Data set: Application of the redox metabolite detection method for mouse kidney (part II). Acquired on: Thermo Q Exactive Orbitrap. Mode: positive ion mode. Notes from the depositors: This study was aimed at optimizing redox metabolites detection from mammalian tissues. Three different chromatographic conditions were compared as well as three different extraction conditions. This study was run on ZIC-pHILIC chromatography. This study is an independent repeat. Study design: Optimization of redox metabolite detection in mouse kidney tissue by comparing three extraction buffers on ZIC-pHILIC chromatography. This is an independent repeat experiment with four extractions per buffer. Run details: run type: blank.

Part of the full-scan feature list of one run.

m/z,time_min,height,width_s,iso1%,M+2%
186.196,6.11,2.1e4,7,-,-
150.027,6.13,3.1e4,34,-,-
203.143,6.13,3.0e4,96,-,-
216.196,6.13,2.3e4,30,-,-
482.836,6.16,2.6e4,24,-,-
354.123,6.18,3.2e4,37,-,-
315.253,6.18,2.9e4,43,-,-
212.091,6.21,2.8e4,27,-,-
193.159,6.21,2.8e4,16,-,-
238.200,6.21,2.6e4,63,-,-
246.170,6.21,2.3e4,15,-,-
217.107,6.23,3.0e4,85,-,-
408.368,6.23,2.6e4,13,-,-
822.752,6.23,2.1e4,12,-,-
221.117,6.26,3.3e4,42,-,-
546.463,6.26,3.0e4,10,-,-
931.850,6.26,2.5e4,24,-,-
305.268,6.26,2.5e4,19,-,-
175.112,6.26,2.2e4,24,-,-
476.322,6.26,2.1e4,16,-,-
277.094,6.26,2.0e4,13,-,-
518.900,6.28,3.4e4,79,-,-
202.144,6.28,3.3e4,28,-,-
257.222,6.28,2.8e4,34,-,-
272.258,6.28,2.4e4,37,-,-
224.164,6.28,2.0e4,9,-,-
91.054,6.31,2.8e4,34,-,-
195.088,6.31,2.5e4,10,-,-
316.284,6.31,2.3e4,19,-,-
126.091,6.31,2.2e4,18,-,-
340.248,6.33,3.0e4,24,-,-
125.107,6.36,2.9e4,48,-,-
292.284,6.36,2.9e4,100,-,-
344.227,6.36,2.7e4,18,-,-
684.613,6.36,2.6e4,16,-,-
204.123,6.36,2.4e4,54,-,-
218.138,6.36,2.3e4,21,-,-
685.203,6.38,3.3e4,223,-,-
404.236,6.38,2.9e4,12,-,-
121.040,6.38,2.9e4,49,-,-
254.211,6.38,2.6e4,33,-,-
116.071,6.38,2.3e4,9,-,-
360.310,6.38,2.2e4,6,-,-
166.144,6.38,1.8e4,10,-,-
168.149,6.41,3.2e4,81,-,-
422.338,6.41,3.1e4,40,-,-
188.176,6.41,3.0e4,13,-,-
283.165,6.41,2.9e4,36,-,-
260.149,6.41,2.8e4,63,-,-
759.221,6.41,2.5e4,15,-,-
428.275,6.41,2.4e4,16,-,-
122.060,6.41,2.4e4,22,-,-
130.050,6.43,2.7e4,12,-,-
136.076,6.43,2.2e4,16,-,-
327.253,6.48,2.6e4,19,-,-
390.321,6.48,2.6e4,28,-,-
216.123,6.48,1.8e4,16,-,-
229.235,6.51,3.3e4,93,-,-
131.085,6.51,2.6e4,37,-,-
264.253,6.51,2.5e4,19,-,-
196.105,6.51,2.5e4,6,-,-
290.268,6.53,2.9e4,27,-,-
476.198,6.53,2.8e4,40,-,-
344.316,6.53,2.8e4,10,-,-
457.158,6.53,2.4e4,13,-,-
107.070,6.53,2.3e4,13,-,-
236.164,6.53,2.2e4,16,-,-
214.099,6.53,2.0e4,6,-,-
170.129,6.56,3.0e4,33,-,-
211.107,6.56,2.5e4,13,-,-
343.295,6.56,2.3e4,10,-,-
354.124,6.58,2.7e4,15,-,-
117.066,6.58,2.6e4,13,-,-
184.133,6.61,2.5e4,21,-,-
137.046,6.61,2.4e4,21,-,-
210.185,6.63,2.2e4,13,-,-
686.201,6.63,2.0e4,15,-,-
391.960,6.66,2.9e4,69,-,-
256.165,6.66,2.9e4,42,-,-
174.149,6.66,2.5e4,7,-,-
417.376,6.66,2.4e4,10,-,-
249.206,6.66,1.9e4,9,-,-
181.122,6.71,2.9e4,177,-,-
137.096,6.71,2.8e4,24,-,-
175.112,6.71,2.7e4,9,-,-
142.134,6.71,2.3e4,16,-,-
284.331,6.71,2.2e4,16,-,-
165.091,6.73,3.2e4,85,-,-
208.934,6.76,3.3e4,28,-,-
145.122,6.76,3.1e4,34,-,-
251.046,6.76,3.1e4,12,-,-
212.212,6.76,3.0e4,19,-,-
169.170,6.76,2.8e4,22,-,-
214.253,6.76,2.6e4,15,-,-
435.176,6.76,2.2e4,9,-,-
130.966,6.78,2.3e4,16,-,-
221.074,6.81,2.9e4,13,-,-
315.253,6.81,2.7e4,13,-,-
326.147,6.81,2.6e4,10,-,-
358.233,6.81,2.5e4,34,-,-
344.316,6.81,2.5e4,9,-,-
144.102,6.83,3.1e4,9,-,-
404.236,6.83,3.0e4,30,-,-
550.217,6.83,2.7e4,36,-,-
220.199,6.83,2.5e4,13,-,-
388.342,6.86,3.3e4,88,-,-
125.090,6.86,2.9e4,9,-,-
210.170,6.86,2.5e4,7,-,-
216.196,6.86,2.1e4,7,-,-
330.336,6.88,3.2e4,12,-,-
401.887,6.91,3.3e4,24,-,-
155.154,6.91,2.6e4,31,-,-
480.234,6.91,2.4e4,18,-,-
213.185,6.93,2.7e4,39,-,-
91.054,6.93,2.4e4,16,-,-
174.149,6.93,2.3e4,9,-,-
686.200,6.96,2.6e4,9,-,-
482.836,6.96,2.6e4,27,-,-
570.457,6.96,2.5e4,13,-,-
218.138,6.96,2.3e4,19,-,-
125.060,6.96,1.9e4,12,-,-
399.891,6.98,3.3e4,46,-,-
214.099,6.98,3.2e4,48,-,-
100.039,6.98,3.0e4,105,-,-
212.091,6.98,3.0e4,16,-,-
122.060,6.98,2.6e4,12,-,-
759.221,6.98,2.6e4,37,-,-
425.364,6.98,2.6e4,6,-,-
289.273,7.01,2.8e4,82,-,-
876.799,7.01,2.5e4,16,-,-
305.268,7.01,2.3e4,9,-,-
292.284,7.03,2.4e4,28,-,-
506.853,7.03,2.2e4,21,-,-
546.463,7.06,3.2e4,28,-,-
144.102,7.06,2.9e4,13,-,-
339.131,7.06,2.9e4,12,-,-
324.216,7.06,2.7e4,27,-,-
221.117,7.06,2.7e4,25,-,-
121.040,7.06,2.3e4,9,-,-
443.898,7.06,2.3e4,27,-,-
588.447,7.08,2.8e4,33,-,-
195.088,7.08,2.7e4,39,-,-
284.294,7.08,2.4e4,7,-,-
137.046,7.08,2.2e4,15,-,-
142.134,7.08,2.2e4,13,-,-
130.050,7.11,3.3e4,212,-,-
243.206,7.11,3.3e4,162,-,-
169.086,7.11,3.3e4,183,-,-
210.112,7.11,3.1e4,61,-,-
99.055,7.11,2.9e4,33,-,-
236.164,7.11,2.9e4,33,-,-
120.972,7.11,2.9e4,22,-,-
262.165,7.11,2.8e4,39,-,-
195.138,7.11,2.7e4,40,-,-
290.884,7.11,2.6e4,9,-,-
230.916,7.11,2.6e4,24,-,-
211.108,7.11,2.6e4,43,-,-
229.086,7.11,2.5e4,12,-,-
337.143,7.11,2.4e4,19,-,-
240.195,7.11,2.1e4,12,-,-
253.923,7.11,2.0e4,12,-,-
153.139,7.13,3.3e4,15,-,-
200.201,7.13,3.0e4,73,-,-
238.200,7.13,2.9e4,25,-,-
476.394,7.13,2.8e4,42,-,-
243.936,7.13,2.6e4,9,-,-
318.153,7.13,2.5e4,16,-,-
174.112,7.16,3.2e4,43,-,-
150.027,7.16,2.8e4,82,-,-
220.199,7.16,2.6e4,37,-,-
298.346,7.16,2.6e4,18,-,-
131.085,7.16,2.4e4,10,-,-
355.116,7.21,2.4e4,36,-,-
140.107,7.21,2.0e4,15,-,-
221.074,7.26,2.8e4,40,-,-
236.073,7.26,2.2e4,25,-,-
331.128,7.26,1.9e4,9,-,-
338.884,7.28,3.4e4,46,-,-
344.227,7.28,2.9e4,67,-,-
251.046,7.28,2.8e4,27,-,-
330.336,7.28,2.5e4,6,-,-
254.211,7.28,2.3e4,18,-,-
154.122,7.31,2.7e4,22,-,-
257.222,7.31,2.7e4,42,-,-
305.268,7.31,2.2e4,18,-,-
117.066,7.33,2.7e4,15,-,-
324.907,7.33,2.1e4,10,-,-
142.134,7.36,2.3e4,13,-,-
306.181,7.36,2.1e4,6,-,-
283.165,7.38,3.1e4,99,-,-
107.070,7.38,2.7e4,24,-,-
303.903,7.41,2.9e4,16,-,-
75.093,7.41,2.5e4,24,-,-
121.065,7.41,2.4e4,19,-,-
300.885,7.41,2.2e4,13,-,-
518.431,7.43,2.8e4,16,-,-
326.146,7.43,2.5e4,16,-,-
686.200,7.43,2.1e4,10,-,-
518.900,7.46,2.9e4,27,-,-
247.226,7.46,2.5e4,84,-,-
